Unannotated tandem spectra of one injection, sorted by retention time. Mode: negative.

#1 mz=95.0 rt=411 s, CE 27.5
93.8 (67)
94.9 (999)

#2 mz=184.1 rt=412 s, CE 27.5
57.1 (58)
68.9 (134)
70.9 (20)
88.9 (535)
92.2 (28)
97.1 (60)
99.0 (88)
101.0 (68)
109.1 (253)
123.4 (52)
124.2 (20)
125.1 (140)
132.6 (43)
135.2 (40)
136.9 (166)
139.1 (999)
140.1 (98)
141.1 (151)
151.3 (61)
155.0 (64)
163.2 (29)
165.0 (949)
166.1 (186)
166.8 (83)
167.9 (31)
184.1 (20)

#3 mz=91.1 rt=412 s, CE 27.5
58.9 (45)
70.9 (92)
89.1 (30)
91.1 (999)

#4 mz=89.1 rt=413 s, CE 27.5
88.0 (96)
88.9 (999)

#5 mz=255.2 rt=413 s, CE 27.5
98.9 (32)
113.1 (21)
130.9 (64)
151.0 (76)
184.6 (54)
187.0 (54)
192.2 (27)
199.0 (64)
203.2 (40)
209.4 (34)
210.9 (172)
212.3 (32)
225.2 (34)
232.3 (54)
232.9 (30)
233.8 (35)
236.3 (220)
236.9 (999)
238.0 (233)
241.1 (44)
245.0 (228)
245.7 (34)
246.4 (280)
254.9 (606)
255.5 (148)

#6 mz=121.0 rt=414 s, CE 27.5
76.9 (25)
93.1 (16)
120.9 (999)

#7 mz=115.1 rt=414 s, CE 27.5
59.0 (8)
70.1 (7)
70.9 (20)
97.0 (21)
115.0 (999)

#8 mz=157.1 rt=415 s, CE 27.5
100.9 (21)
111.0 (11)
111.9 (5)
113.0 (125)
114.0 (17)
127.9 (8)
138.0 (11)
139.0 (89)
146.9 (6)
157.1 (999)

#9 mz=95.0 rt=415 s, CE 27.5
94.0 (103)
94.9 (999)

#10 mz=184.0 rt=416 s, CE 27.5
57.0 (78)
69.0 (29)
70.0 (21)
73.0 (40)
89.0 (679)
97.1 (63)
100.1 (24)
101.0 (133)
109.1 (21)
119.1 (32)
121.0 (28)
125.1 (79)
126.9 (68)
133.2 (33)
134.8 (50)
136.5 (58)
137.1 (37)
139.0 (999)
140.0 (263)
141.1 (193)
151.2 (42)
154.2 (24)
155.3 (47)
157.3 (31)
163.0 (37)
165.1 (746)
165.8 (123)
167.1 (87)
168.0 (31)
170.3 (27)
184.3 (84)

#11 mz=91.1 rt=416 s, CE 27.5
59.0 (72)
70.9 (69)
89.0 (48)
91.1 (999)

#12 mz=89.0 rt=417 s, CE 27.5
88.9 (999)

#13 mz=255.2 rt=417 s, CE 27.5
164.7 (28)
183.0 (25)
194.1 (67)
195.2 (47)
197.1 (36)
210.6 (78)
215.2 (51)
220.1 (25)
233.0 (49)
235.9 (135)
237.0 (999)
237.8 (156)
238.9 (22)
245.7 (361)
246.9 (180)
255.1 (317)

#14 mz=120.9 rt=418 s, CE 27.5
77.2 (33)
92.9 (16)
120.9 (999)

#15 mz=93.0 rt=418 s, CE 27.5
92.9 (999)

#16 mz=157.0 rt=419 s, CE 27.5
94.9 (6)
97.0 (7)
98.9 (23)
101.0 (15)
112.4 (20)
113.1 (30)
139.0 (44)
157.1 (999)

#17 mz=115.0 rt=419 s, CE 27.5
70.9 (14)
97.0 (12)
115.0 (999)

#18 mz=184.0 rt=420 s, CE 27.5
69.0 (92)
72.8 (21)
83.1 (31)
89.0 (757)
101.0 (71)
107.0 (23)
110.1 (33)
110.9 (32)
112.0 (62)
113.0 (32)
123.1 (35)
125.1 (85)
132.1 (31)
136.0 (44)
136.9 (37)
138.9 (768)
140.2 (52)
141.1 (57)
142.1 (27)
147.3 (58)
150.0 (47)
153.1 (21)
155.0 (22)
156.2 (22)
165.0 (999)
166.0 (38)
167.1 (100)

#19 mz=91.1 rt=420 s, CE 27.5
59.0 (53)
70.9 (53)
88.9 (39)
90.9 (999)

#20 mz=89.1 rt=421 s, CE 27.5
87.9 (56)
89.0 (999)

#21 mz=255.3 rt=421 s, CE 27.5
90.8 (20)
154.0 (27)
211.1 (252)
212.0 (54)
219.0 (21)
225.2 (47)
228.6 (52)
233.4 (93)
237.0 (999)
237.9 (277)
241.8 (73)
245.2 (44)
246.0 (96)
247.0 (229)
255.2 (376)

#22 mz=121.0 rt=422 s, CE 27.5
77.0 (50)
93.1 (6)
120.9 (999)

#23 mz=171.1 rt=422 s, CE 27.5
59.1 (8)
75.0 (25)
85.1 (13)
98.6 (15)
106.1 (20)
113.1 (29)
125.2 (14)
126.3 (44)
127.1 (372)
128.0 (12)
130.0 (8)
143.0 (14)
152.2 (23)
153.1 (176)
154.1 (25)
171.1 (999)

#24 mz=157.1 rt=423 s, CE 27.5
95.1 (18)
101.1 (7)
112.1 (5)
113.1 (61)
114.0 (5)
127.1 (12)
128.8 (29)
138.0 (8)
139.0 (56)
142.1 (5)
155.5 (11)
157.0 (999)

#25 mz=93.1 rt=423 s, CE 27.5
92.9 (999)

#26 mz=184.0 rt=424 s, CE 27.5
69.1 (47)
83.0 (58)
85.1 (28)
89.1 (525)
101.1 (36)
109.1 (99)
111.0 (24)
123.1 (21)
125.1 (221)
137.2 (35)
139.0 (999)
139.8 (83)
141.1 (63)
147.1 (34)
154.0 (49)
155.0 (85)
165.0 (947)
165.9 (106)
167.0 (50)
168.1 (24)

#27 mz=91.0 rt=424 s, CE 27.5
58.9 (65)
70.9 (64)
88.9 (23)
90.9 (999)

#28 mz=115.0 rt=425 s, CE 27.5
59.0 (7)
71.0 (24)
96.8 (16)
114.9 (999)

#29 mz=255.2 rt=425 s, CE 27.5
179.1 (21)
210.8 (57)
221.3 (24)
227.1 (30)
231.9 (21)
234.5 (25)
235.9 (70)
236.9 (999)
237.9 (38)
241.0 (23)
245.9 (290)
255.1 (537)

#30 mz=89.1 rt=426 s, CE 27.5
71.0 (8)
88.9 (999)

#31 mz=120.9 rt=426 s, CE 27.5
77.0 (58)
121.0 (999)

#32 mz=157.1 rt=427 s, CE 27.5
99.1 (17)
101.1 (7)
113.1 (55)
129.1 (6)
137.9 (19)
139.1 (57)
140.0 (9)
157.1 (999)

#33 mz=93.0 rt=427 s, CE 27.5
93.0 (999)

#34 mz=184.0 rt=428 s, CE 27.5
55.2 (21)
57.0 (74)
68.9 (97)
83.9 (31)
89.0 (666)
92.0 (20)
93.1 (42)
97.0 (29)
101.0 (78)
108.9 (84)
113.1 (141)
115.0 (78)
125.7 (36)
137.2 (27)
139.1 (925)
140.1 (173)
141.0 (32)
150.9 (68)
154.1 (22)
155.1 (104)
163.1 (40)
164.9 (999)
166.0 (143)
167.3 (51)
175.0 (49)

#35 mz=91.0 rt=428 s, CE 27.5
59.0 (41)
71.0 (74)
88.9 (38)
91.0 (999)

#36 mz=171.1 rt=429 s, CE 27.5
75.0 (11)
76.0 (10)
79.0 (9)
96.9 (18)
99.0 (6)
109.2 (29)
113.0 (23)
125.0 (19)
125.7 (12)
127.0 (204)
128.0 (40)
130.1 (8)
141.1 (19)
142.0 (7)
142.8 (10)
150.1 (21)
151.7 (18)
153.1 (141)
154.0 (63)
162.0 (6)
171.2 (999)

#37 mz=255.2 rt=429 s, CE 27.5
99.2 (24)
101.9 (22)
139.1 (80)
153.2 (55)
223.9 (28)
227.3 (24)
233.1 (103)
236.2 (361)
237.0 (921)
237.8 (629)
238.9 (94)
245.1 (345)
246.2 (378)
247.0 (294)
255.2 (999)

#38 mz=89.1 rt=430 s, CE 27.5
87.9 (49)
89.0 (999)

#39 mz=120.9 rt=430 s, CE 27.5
77.1 (54)
93.0 (11)
121.0 (999)

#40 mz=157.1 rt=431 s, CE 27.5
87.1 (7)
100.9 (9)
112.9 (106)
137.0 (8)
138.2 (15)
139.1 (45)
157.0 (999)

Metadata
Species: Rattus norvegicus
MS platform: Thermo Q Exactive Orbitrap
Method: negative mode, reversed phase C18-PFP
Material: brain tissue
Sample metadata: chromatography: Reversed phase; ACE Excel 2 C18-PFP (100 x 2.1mm, 2um)
Title: Cocaine administration and withdrawal
Accession: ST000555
